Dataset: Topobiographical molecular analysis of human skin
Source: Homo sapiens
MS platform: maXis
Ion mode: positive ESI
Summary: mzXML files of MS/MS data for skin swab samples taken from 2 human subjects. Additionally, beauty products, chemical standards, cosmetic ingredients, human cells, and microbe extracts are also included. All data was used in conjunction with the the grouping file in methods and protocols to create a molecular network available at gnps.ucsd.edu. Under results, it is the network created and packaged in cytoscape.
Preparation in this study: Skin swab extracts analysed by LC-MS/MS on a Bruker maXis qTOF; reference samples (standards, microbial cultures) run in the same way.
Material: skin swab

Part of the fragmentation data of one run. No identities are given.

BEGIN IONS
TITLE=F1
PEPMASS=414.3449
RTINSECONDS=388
103.045 7
105.037 11
112.118 7
163.075 11
163.110 7
165.088 11
166.095 6
271.154 100
272.160 23
273.159 8
313.141 10
351.150 9
397.295 24
398.299 13
END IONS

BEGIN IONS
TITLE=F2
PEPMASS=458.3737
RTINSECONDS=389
121.065 7
133.088 9
165.091 17
177.113 9
211.132 8
253.139 7
291.232 13
315.180 100
316.182 29
317.189 7
335.259 8
441.320 59
442.323 36
443.323 7
END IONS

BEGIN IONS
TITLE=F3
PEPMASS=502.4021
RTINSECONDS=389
107.051 19
121.065 24
133.085 29
253.143 20
291.227 15
292.238 14
315.179 13
342.297 14
359.209 56
360.214 28
379.289 20
407.330 17
485.348 100
486.350 38
END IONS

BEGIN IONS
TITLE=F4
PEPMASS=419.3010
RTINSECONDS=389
91.058 13
105.033 25
109.028 15
124.093 12
133.087 11
163.075 100
177.118 13
273.160 20
310.039 13
316.860 13
333.835 12
375.879 12
399.299 13
417.185 14
END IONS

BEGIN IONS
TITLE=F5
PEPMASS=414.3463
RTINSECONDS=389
127.145 13
133.085 27
163.074 18
165.091 10
177.109 12
247.199 8
271.153 100
272.158 17
275.190 9
280.111 12
355.225 8
362.718 8
397.294 31
398.294 25
END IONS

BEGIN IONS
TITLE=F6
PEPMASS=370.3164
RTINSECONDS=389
121.064 16
133.083 16
135.081 16
165.089 28
166.091 19
195.970 16
209.057 17
227.092 18
227.129 100
227.172 16
228.132 52
269.013 16
324.324 64
367.203 17
END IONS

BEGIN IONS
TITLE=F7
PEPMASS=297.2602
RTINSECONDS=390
121.101 21
125.095 14
135.115 19
137.135 20
151.149 20
153.126 16
167.144 29
233.226 100
234.231 15
243.211 19
257.246 37
261.219 34
279.235 14
280.237 14
END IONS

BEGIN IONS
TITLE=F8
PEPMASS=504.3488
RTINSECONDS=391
93.072 15
133.086 18
177.115 27
221.137 18
239.149 13
254.139 11
280.110 21
407.336 100
408.341 34
414.752 15
424.366 52
429.333 14
469.317 12
485.340 13
END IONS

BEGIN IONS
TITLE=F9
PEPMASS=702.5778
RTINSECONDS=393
133.084 21
191.133 22
204.130 19
218.110 21
245.140 20
365.135 48
503.311 23
504.311 30
511.297 18
685.449 24
685.514 100
686.506 40
699.385 21
700.519 23
END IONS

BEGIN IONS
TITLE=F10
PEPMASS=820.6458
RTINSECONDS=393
89.062 38
112.089 38
133.086 89
169.199 36
177.112 35
285.057 35
397.245 36
408.918 36
438.223 43
635.418 35
803.579 79
804.566 100
817.609 67
818.458 36
END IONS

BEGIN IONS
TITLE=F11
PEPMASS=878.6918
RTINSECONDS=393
111.078 69
123.014 66
135.106 76
189.159 72
197.118 90
211.042 100
213.115 66
229.043 83
283.268 76
290.101 76
427.259 76
481.293 69
784.838 69
795.776 83
END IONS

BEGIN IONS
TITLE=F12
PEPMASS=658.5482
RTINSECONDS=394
133.087 20
147.122 22
154.086 30
265.165 24
279.818 20
309.195 25
341.206 20
353.218 29
365.136 34
464.364 28
482.386 67
641.484 100
642.494 53
652.429 20
END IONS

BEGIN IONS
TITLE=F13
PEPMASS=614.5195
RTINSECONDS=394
127.146 16
133.086 28
173.153 12
177.111 31
199.134 12
267.229 11
319.229 14
337.103 24
338.108 12
553.425 12
572.831 11
597.456 100
598.460 42
605.366 11
END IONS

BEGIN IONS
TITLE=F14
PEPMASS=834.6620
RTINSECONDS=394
131.085 32
133.086 99
213.092 30
221.142 45
228.154 36
281.063 36
310.196 32
315.294 33
414.190 30
428.155 33
552.160 32
646.294 43
817.603 100
818.588 67
END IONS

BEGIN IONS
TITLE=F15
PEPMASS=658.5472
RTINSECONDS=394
105.065 20
142.084 28
154.087 28
163.075 20
177.112 25
209.155 19
227.238 21
365.137 44
482.382 36
500.390 20
579.345 22
639.423 30
641.488 100
642.490 46
END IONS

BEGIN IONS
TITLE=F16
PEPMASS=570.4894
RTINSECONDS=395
133.086 52
177.110 26
181.039 15
199.128 22
221.139 14
265.164 23
297.241 18
315.291 21
327.209 16
353.217 21
371.223 23
553.432 100
554.437 18
568.446 17
END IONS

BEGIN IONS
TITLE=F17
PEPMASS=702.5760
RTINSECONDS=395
177.109 33
221.138 34
265.164 17
271.270 15
315.292 25
353.206 17
365.135 22
381.198 18
427.161 18
685.508 100
686.514 51
687.518 16
688.529 17
700.522 16
END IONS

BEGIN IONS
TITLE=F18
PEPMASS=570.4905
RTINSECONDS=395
133.087 47
177.111 27
183.206 24
221.136 32
271.263 50
284.181 36
309.188 30
315.298 27
371.228 49
469.240 29
553.432 100
554.433 74
555.433 37
568.870 29
END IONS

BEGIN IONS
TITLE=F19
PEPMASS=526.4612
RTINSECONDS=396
133.085 46
177.112 28
183.208 12
199.125 15
221.141 29
227.128 13
239.148 11
315.284 32
327.203 55
436.775 13
509.405 100
510.410 41
511.414 13
524.412 13
END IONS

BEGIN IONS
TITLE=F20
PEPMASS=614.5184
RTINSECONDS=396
133.086 50
135.127 32
177.091 32
177.114 35
239.129 39
265.167 36
271.266 46
283.174 45
315.288 65
375.240 46
399.351 39
415.253 36
597.458 100
598.465 60
END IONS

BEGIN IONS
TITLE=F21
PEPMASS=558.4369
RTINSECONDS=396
124.080 27
131.083 27
133.086 35
163.076 28
381.349 30
406.237 29
450.288 38
507.366 31
549.893 100
550.385 68
552.369 39
552.875 49
556.384 30
556.437 90
END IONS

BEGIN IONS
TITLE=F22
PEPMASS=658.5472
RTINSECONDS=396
133.086 39
177.113 24
221.142 12
223.157 11
271.260 14
315.290 16
353.220 11
403.266 10
415.257 14
459.279 20
561.397 24
598.452 10
641.485 100
642.486 46
END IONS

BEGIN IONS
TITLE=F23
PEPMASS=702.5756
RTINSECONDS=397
133.087 32
163.074 28
175.097 19
177.109 30
221.138 33
265.165 28
315.288 41
365.135 25
459.284 22
503.301 24
685.508 92
686.516 100
688.018 20
688.519 21
END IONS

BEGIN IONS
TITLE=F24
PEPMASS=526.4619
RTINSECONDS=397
127.074 10
133.085 34
155.095 10
177.113 47
183.213 10
221.134 23
243.147 22
265.165 17
271.258 12
315.287 33
327.201 24
509.401 100
510.404 41
511.413 27
END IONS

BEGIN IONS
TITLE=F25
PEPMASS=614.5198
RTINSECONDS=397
133.085 39
173.154 22
177.113 21
221.139 14
227.235 14
231.195 17
315.289 15
337.101 16
399.358 17
415.254 29
582.876 17
597.458 100
598.460 59
599.465 17
END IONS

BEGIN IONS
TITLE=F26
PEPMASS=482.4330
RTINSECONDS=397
102.068 7
117.096 8
133.085 23
134.087 9
177.112 24
183.209 10
188.105 8
221.140 8
265.168 12
283.178 50
284.179 7
315.288 28
465.379 100
466.380 23
END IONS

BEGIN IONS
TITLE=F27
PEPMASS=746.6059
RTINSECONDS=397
177.109 18
221.044 18
221.142 31
263.142 20
265.160 38
307.259 22
315.292 35
441.274 30
493.310 21
547.324 19
611.895 19
729.535 100
730.537 41
731.546 22
END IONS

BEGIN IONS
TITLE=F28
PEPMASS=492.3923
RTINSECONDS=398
133.084 15
177.110 15
272.264 9
392.743 23
393.251 12
395.230 18
395.726 13
475.343 13
483.851 100
484.351 57
484.849 36
485.357 13
486.329 54
486.837 16
END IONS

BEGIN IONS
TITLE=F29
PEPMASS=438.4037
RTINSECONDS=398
119.085 8
133.085 47
134.088 9
155.098 9
177.111 16
177.142 8
227.092 8
230.143 8
239.146 56
240.151 13
338.179 8
377.340 13
421.352 100
422.356 34
END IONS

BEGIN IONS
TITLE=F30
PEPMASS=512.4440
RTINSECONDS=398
133.085 8
177.112 14
199.127 7
221.137 15
243.150 6
257.248 12
265.168 11
301.272 13
327.201 17
414.760 7
451.367 7
495.388 100
496.394 29
505.870 9
END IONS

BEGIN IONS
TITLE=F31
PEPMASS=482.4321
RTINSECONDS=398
133.086 33
177.111 35
195.121 12
221.136 27
237.135 11
239.149 11
265.158 11
283.176 43
315.287 16
431.314 15
449.319 21
450.336 13
465.379 100
466.380 38
END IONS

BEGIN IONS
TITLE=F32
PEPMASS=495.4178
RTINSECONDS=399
133.086 100
177.112 48
213.219 18
221.137 18
232.128 22
243.151 22
254.142 25
301.273 26
327.204 30
384.236 32
384.739 17
395.224 37
395.725 19
486.326 24
END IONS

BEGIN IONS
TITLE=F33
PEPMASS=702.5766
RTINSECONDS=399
133.087 26
177.110 35
221.140 20
265.169 24
315.284 29
365.140 19
519.358 19
587.408 49
605.425 100
606.421 85
607.426 19
685.510 85
686.513 55
687.515 24
END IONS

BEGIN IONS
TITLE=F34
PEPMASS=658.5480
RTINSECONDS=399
133.085 28
177.112 31
183.217 23
265.164 14
271.263 24
309.194 10
315.284 14
327.200 16
459.279 21
561.398 17
641.483 100
642.487 59
643.499 17
648.920 10
END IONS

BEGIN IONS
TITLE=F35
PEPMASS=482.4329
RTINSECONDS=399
127.149 5
133.086 18
177.112 13
178.116 5
221.138 12
227.240 7
271.266 8
283.176 28
284.180 9
315.288 10
421.349 5
431.318 10
465.378 100
466.380 28
END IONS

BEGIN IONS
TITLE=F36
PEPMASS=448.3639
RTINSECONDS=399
133.086 15
221.137 15
340.209 31
340.707 11
348.721 16
351.200 20
431.310 25
439.824 100
440.329 36
440.822 13
442.300 28
442.811 21
443.308 13
445.338 11
END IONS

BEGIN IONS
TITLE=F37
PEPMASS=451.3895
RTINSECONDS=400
133.086 100
144.076 26
177.113 63
195.124 15
213.219 16
221.139 15
257.245 20
276.159 17
283.174 45
284.176 17
301.274 14
333.191 17
351.200 19
407.335 18
END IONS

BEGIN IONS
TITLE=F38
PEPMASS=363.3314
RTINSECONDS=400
133.086 47
164.077 12
169.191 11
177.110 34
178.125 13
195.124 100
196.122 11
217.052 12
243.108 12
282.138 10
292.157 11
319.276 16
319.936 11
361.225 12
END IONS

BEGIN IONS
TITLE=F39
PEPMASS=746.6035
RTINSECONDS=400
133.086 60
143.085 19
221.134 27
223.165 19
271.268 19
315.284 20
316.294 23
364.253 22
649.450 100
650.453 28
651.443 22
729.536 94
730.376 19
730.541 76
END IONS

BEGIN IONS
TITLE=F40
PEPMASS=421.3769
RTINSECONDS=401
117.090 6
133.086 32
134.088 6
144.073 6
151.097 10
177.111 12
195.123 10
213.220 6
239.148 33
240.155 6
257.249 14
308.138 6
319.278 10
407.337 100
END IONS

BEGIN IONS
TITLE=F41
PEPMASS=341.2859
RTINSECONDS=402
105.034 34
106.035 17
110.932 14
128.116 12
133.085 15
163.076 100
164.078 25
191.177 14
209.155 16
223.065 12
230.137 12
234.013 12
298.271 13
339.219 15
END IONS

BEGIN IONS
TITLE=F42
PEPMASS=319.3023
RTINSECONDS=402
107.067 7
133.089 10
145.086 100
146.089 10
151.100 22
156.078 7
159.138 7
174.091 9
201.150 37
202.121 7
205.120 7
229.143 9
235.082 9
247.158 11
END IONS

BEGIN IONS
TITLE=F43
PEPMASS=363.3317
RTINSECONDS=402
101.994 34
147.122 34
163.077 54
177.115 34
178.117 34
195.125 68
207.050 34
253.066 34
263.240 36
265.862 36
284.145 43
287.146 34
321.239 38
325.198 100
END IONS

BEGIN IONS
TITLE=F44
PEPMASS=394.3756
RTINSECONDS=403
133.086 18
177.110 15
195.123 100
196.126 16
200.021 6
205.032 7
229.052 6
230.152 7
271.269 7
285.000 7
310.158 6
341.203 7
377.326 89
378.329 26
END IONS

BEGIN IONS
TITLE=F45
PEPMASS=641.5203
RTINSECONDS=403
133.087 27
134.091 16
177.110 32
221.141 14
227.239 29
265.164 22
271.263 27
309.185 14
325.200 67
326.202 39
337.104 100
338.104 31
341.172 56
459.278 38
END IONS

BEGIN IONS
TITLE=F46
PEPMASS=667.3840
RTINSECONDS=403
325.197 50
326.195 16
337.103 7
363.278 5
365.136 81
366.136 19
549.841 7
550.340 5
659.354 5
660.943 5
662.370 5
663.468 70
664.468 100
665.474 33
END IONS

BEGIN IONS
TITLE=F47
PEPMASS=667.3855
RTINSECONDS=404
188.102 6
195.139 6
223.110 5
325.200 68
326.206 8
327.211 7
365.137 94
366.141 12
368.212 8
521.300 5
521.344 6
663.466 39
664.468 100
665.471 37
END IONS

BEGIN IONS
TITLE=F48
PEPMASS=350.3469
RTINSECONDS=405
113.132 7
133.087 14
151.096 100
152.097 8
156.999 4
167.016 6
183.208 6
228.075 4
263.143 4
322.666 4
333.298 13
334.308 11
335.308 9
END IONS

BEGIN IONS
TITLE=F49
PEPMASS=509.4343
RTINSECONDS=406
117.090 15
133.086 57
177.110 42
221.139 26
261.231 12
265.162 13
271.265 13
283.172 15
315.289 13
327.203 100
328.205 17
348.241 22
451.322 12
507.360 13
END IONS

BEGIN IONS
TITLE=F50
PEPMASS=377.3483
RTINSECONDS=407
117.090 4
127.145 9
131.038 4
133.086 37
134.956 5
137.026 5
176.832 5
177.110 13
195.122 100
196.124 8
197.124 9
209.086 5
250.085 4
358.234 4
END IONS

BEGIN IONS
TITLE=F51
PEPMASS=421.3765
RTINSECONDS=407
113.131 12
133.086 48
157.016 10
177.111 14
178.114 7
194.981 7
217.033 7
221.142 8
239.148 100
240.153 17
259.153 13
265.202 7
271.267 7
301.252 7
END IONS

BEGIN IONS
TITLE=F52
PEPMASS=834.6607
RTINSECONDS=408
131.088 35
133.084 35
155.183 36
221.139 27
285.262 27
331.269 27
356.283 31
729.532 32
755.049 28
755.399 30
817.596 100
818.585 46
827.053 31
832.568 35
END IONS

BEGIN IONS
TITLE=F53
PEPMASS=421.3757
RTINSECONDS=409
89.058 12
127.147 14
129.019 18
133.087 35
177.110 23
185.079 16
195.122 12
213.070 15
217.029 25
239.148 100
240.151 11
260.156 14
273.096 21
361.220 18
END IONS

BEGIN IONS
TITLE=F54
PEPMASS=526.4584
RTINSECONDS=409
133.086 19
177.112 15
221.135 11
239.148 7
265.163 7
271.264 8
283.172 8
315.289 13
316.290 6
327.202 61
328.204 16
509.405 100
510.408 40
511.409 8
END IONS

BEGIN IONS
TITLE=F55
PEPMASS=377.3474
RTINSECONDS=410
106.074 6
127.147 15
133.085 50
134.087 7
151.095 18
177.110 20
183.212 8
195.122 100
196.126 19
197.127 9
227.238 8
237.151 7
336.219 7
337.091 12
END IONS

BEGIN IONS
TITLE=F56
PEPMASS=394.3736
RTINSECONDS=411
127.152 7
133.086 29
141.111 6
151.100 4
177.113 7
183.210 6
195.122 100
196.128 8
210.133 4
353.171 9
354.165 6
374.216 4
377.326 84
378.330 26
END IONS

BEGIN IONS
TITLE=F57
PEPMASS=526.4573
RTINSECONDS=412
133.086 24
177.111 8
183.210 11
221.137 12
265.163 8
283.174 10
309.189 7
315.287 9
327.202 100
328.205 11
329.204 8
509.405 97
510.406 34
511.407 8
END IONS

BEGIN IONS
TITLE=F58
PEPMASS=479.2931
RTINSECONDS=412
133.086 19
177.111 15
221.137 6
239.150 9
283.175 99
315.283 4
316.298 5
399.307 63
400.311 14
443.385 5
445.277 4
447.390 4
465.378 100
466.383 10
END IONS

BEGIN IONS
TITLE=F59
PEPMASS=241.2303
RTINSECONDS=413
107.086 18
109.100 14
111.081 15
121.101 39
123.119 26
125.098 22
135.117 56
139.112 31
149.133 36
163.148 17
181.159 13
205.194 100
206.195 16
223.206 30
END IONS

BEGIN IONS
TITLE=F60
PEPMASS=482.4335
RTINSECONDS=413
133.087 16
177.111 16
183.212 7
221.140 6
265.168 4
283.175 100
284.178 12
399.305 9
400.311 6
465.378 73
466.380 28
467.390 6
END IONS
